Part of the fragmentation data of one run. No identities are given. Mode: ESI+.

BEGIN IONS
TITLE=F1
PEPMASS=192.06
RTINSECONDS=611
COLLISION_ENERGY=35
109.78 7
118.90 18
146.00 9
146.91 7
147.94 14
149.88 56
150.90 100
156.09 11
163.88 31
171.33 67
173.88 65
179.83 29
183.00 36
191.71 8
END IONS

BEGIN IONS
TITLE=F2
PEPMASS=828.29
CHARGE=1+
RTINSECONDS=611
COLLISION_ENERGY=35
288.06 9
306.15 7
324.17 14
342.15 12
432.17 4
450.21 5
468.27 13
486.16 68
504.11 8
612.29 7
630.18 8
648.27 100
666.16 44
END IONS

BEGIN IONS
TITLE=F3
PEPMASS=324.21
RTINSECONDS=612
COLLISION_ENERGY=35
212.08 3
268.14 100
END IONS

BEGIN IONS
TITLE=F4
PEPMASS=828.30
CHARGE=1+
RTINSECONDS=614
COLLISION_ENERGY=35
288.11 10
306.22 10
324.05 18
342.01 15
432.24 8
450.20 5
468.28 12
486.17 64
504.21 4
630.31 14
648.25 100
666.11 55
792.28 5
810.26 5
END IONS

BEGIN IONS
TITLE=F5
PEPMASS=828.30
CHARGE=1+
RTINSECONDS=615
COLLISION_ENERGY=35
288.12 16
306.22 7
324.09 11
342.17 16
450.24 8
468.16 13
486.16 77
487.16 27
504.18 8
630.28 6
648.23 100
649.18 45
666.19 53
667.23 26
END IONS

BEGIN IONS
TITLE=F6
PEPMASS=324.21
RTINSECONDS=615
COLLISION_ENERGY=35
131.00 2
212.07 4
268.09 100
283.13 8
END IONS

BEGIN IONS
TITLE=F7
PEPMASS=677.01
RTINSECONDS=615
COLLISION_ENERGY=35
281.18 9
417.12 14
498.22 100
499.23 19
525.42 11
531.26 19
595.95 14
611.16 10
612.47 14
613.20 13
616.40 8
630.36 9
658.94 20
661.61 9
END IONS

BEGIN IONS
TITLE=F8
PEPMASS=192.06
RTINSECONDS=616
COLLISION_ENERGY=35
119.02 39
146.97 23
147.92 13
149.88 38
150.93 100
156.54 21
163.97 35
168.93 22
171.21 52
174.02 67
174.98 13
179.96 14
182.75 78
185.38 16
END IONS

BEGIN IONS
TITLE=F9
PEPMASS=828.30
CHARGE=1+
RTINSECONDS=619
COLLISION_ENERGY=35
288.22 12
306.15 13
324.19 16
342.04 8
432.18 5
450.31 3
468.20 15
486.23 61
504.14 6
612.08 5
630.16 16
648.25 100
666.17 45
810.23 5
END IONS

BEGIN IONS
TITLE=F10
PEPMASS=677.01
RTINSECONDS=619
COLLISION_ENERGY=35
425.23 32
498.64 35
499.29 20
506.12 8
529.06 20
530.20 100
530.87 28
569.33 20
603.21 20
604.05 51
613.32 8
622.30 13
645.26 15
653.76 9
END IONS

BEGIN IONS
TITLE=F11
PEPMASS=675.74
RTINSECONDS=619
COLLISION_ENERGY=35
335.30 20
392.54 18
482.65 21
492.43 21
497.73 69
511.34 36
515.46 27
528.09 40
529.23 100
530.16 55
593.60 39
596.97 25
602.71 24
657.10 49
END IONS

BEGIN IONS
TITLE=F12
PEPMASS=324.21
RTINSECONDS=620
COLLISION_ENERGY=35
212.14 3
268.14 100
283.04 6
END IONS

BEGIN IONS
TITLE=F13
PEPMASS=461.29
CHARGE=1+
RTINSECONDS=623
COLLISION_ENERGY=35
315.22 100
END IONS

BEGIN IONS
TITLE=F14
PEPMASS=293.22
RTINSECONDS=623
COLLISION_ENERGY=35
129.99 7
146.95 100
173.09 12
204.98 2
246.98 8
257.16 10
258.14 2
270.44 2
275.14 17
276.19 8
283.81 5
END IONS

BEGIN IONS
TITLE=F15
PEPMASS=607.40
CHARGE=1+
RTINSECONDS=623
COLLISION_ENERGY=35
315.14 65
383.29 27
434.13 42
461.09 100
477.65 53
479.16 28
483.25 33
488.99 32
491.67 42
499.16 31
533.82 23
534.46 65
543.20 61
588.91 33
END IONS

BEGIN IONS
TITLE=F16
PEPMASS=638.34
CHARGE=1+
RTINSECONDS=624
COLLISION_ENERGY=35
346.18 3
474.14 2
492.12 100
620.06 2
END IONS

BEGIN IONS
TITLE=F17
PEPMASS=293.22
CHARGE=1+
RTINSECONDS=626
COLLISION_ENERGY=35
129.90 5
147.02 100
172.99 7
203.04 6
205.02 2
229.20 3
233.91 2
237.07 3
247.09 8
257.09 6
266.88 2
275.20 17
276.23 4
283.94 3
END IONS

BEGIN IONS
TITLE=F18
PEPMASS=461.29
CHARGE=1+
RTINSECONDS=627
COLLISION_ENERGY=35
315.27 100
END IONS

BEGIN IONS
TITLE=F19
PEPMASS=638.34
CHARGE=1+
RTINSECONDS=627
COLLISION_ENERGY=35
346.09 3
474.12 2
492.12 100
END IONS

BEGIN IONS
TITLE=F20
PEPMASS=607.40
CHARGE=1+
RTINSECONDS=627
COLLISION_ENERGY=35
315.37 18
346.28 4
460.92 100
479.62 9
486.22 78
499.22 7
511.75 8
515.39 4
526.34 15
534.25 10
545.41 13
561.15 6
577.24 12
591.83 9
END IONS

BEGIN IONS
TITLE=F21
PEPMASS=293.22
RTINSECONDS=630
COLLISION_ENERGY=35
130.03 5
147.02 100
173.09 9
203.02 3
205.01 3
208.98 2
229.02 2
237.07 4
247.05 11
257.01 20
265.08 2
269.85 2
275.08 13
276.19 5
END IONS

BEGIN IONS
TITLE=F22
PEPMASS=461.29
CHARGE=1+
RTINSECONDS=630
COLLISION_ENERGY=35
315.18 100
END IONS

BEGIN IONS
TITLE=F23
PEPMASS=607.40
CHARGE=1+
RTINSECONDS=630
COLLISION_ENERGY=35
315.30 14
371.12 14
401.34 32
460.57 23
480.08 15
486.61 59
522.39 29
523.23 73
533.69 28
539.41 90
540.83 28
561.15 59
571.14 68
588.97 100
END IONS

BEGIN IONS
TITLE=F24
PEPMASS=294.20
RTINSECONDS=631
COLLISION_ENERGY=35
130.90 54
147.01 23
148.06 25
150.21 4
173.32 5
222.08 7
238.16 5
248.00 18
249.03 100
258.14 5
270.13 6
276.20 19
277.08 9
285.16 8
END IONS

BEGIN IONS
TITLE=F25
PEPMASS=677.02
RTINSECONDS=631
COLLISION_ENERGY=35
363.07 10
407.23 7
450.37 8
498.52 11
499.22 8
512.38 7
514.97 10
529.95 100
531.07 59
593.06 58
603.41 14
613.08 12
654.21 23
659.35 14
END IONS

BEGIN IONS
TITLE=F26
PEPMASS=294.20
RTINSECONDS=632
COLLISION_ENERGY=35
130.96 100
146.93 14
147.85 29
173.07 7
209.92 8
234.13 10
237.96 4
248.07 16
249.04 85
253.13 7
258.23 9
261.66 4
276.10 8
282.85 4
END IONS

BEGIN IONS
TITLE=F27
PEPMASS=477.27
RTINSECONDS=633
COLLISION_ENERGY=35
331.20 100
390.97 4
393.00 14
END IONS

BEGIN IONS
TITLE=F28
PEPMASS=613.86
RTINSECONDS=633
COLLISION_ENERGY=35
451.98 6
467.30 24
468.31 5
499.30 8
512.31 11
523.90 23
527.62 8
529.88 9
537.32 10
567.64 65
568.25 100
583.14 5
595.26 5
596.27 8
END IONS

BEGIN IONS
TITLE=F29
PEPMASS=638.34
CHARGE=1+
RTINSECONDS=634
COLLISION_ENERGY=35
222.95 3
312.34 3
345.93 6
391.18 8
406.17 3
453.96 6
474.26 7
492.13 100
537.19 97
552.55 9
553.65 9
554.25 57
591.75 6
620.20 3
END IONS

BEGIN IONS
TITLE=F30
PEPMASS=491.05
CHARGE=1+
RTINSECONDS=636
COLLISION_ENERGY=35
223.00 3
407.03 100
END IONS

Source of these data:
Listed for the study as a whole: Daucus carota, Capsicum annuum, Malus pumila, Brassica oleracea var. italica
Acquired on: LTQ-FT (Thermo Fisher Scientific)
Sample: isolate: KDRI2022_SE62_KP008; organism: Capsicum annuum; tissue: fruit
Data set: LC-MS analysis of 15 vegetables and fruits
